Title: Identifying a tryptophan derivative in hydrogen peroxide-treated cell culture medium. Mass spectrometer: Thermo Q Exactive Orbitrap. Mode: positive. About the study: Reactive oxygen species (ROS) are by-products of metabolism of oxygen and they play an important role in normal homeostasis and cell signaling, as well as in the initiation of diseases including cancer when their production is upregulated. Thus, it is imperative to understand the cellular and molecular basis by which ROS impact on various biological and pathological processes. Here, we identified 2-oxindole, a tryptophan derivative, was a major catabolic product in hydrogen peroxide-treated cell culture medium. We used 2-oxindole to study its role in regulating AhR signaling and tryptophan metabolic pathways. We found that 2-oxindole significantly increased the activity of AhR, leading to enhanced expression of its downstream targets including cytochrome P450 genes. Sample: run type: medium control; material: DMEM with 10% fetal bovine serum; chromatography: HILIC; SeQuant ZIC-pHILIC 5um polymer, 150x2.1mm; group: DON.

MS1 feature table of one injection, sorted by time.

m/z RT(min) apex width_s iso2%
439.0636 10.49 2.3e5 8 -
224.2116 10.49 2.0e5 50 -
98.9844 10.49 1.7e5 6 -
156.9838 10.49 1.3e5 29 -
518.0369 10.49 1.2e5 6 -
218.1521 10.49 1.0e5 6 -
284.0791 10.49 7.0e4 11 -
146.1172 10.49 6.6e4 6 -
180.0862 10.52 2.6e5 13 -
318.1286 10.52 1.8e5 19 -
549.1349 10.52 9.9e4 8 -
573.1569 10.52 9.5e4 8 -
305.0835 10.55 3.2e5 13 -
523.1974 10.55 2.8e5 10 -
98.9846 10.55 2.8e5 13 -
550.1316 10.55 1.4e5 9 -
530.1889 10.55 1.3e5 10 -
166.0620 10.55 1.3e5 13 -
140.0105 10.55 8.0e4 19 -
133.8410 10.55 6.3e4 18 -
257.6080 10.57 3.2e5 11 -
258.4084 10.57 2.2e5 15 -
563.1640 10.57 2.1e5 10 -
426.6245 10.57 1.8e5 10 -
258.0481 10.57 1.6e5 17 -
259.2521 10.57 1.5e5 15 -
344.0722 10.57 1.5e5 15 -
258.1691 10.57 1.4e5 20 -
104.1267 10.57 1.3e5 13 -
595.1524 10.57 1.1e5 8 -
104.0881 10.57 9.1e4 9 -
337.0848 10.57 8.6e4 19 -
186.9364 10.57 8.0e4 17 -
157.0784 10.57 7.4e4 13 -
102.0353 10.57 6.4e4 18 -
100.5303 10.57 5.8e4 18 -
69.8122 10.57 4.2e4 18 -
256.9641 10.60 3.2e5 10 -
259.2618 10.60 3.0e5 13 -
537.6949 10.60 2.7e5 8 -
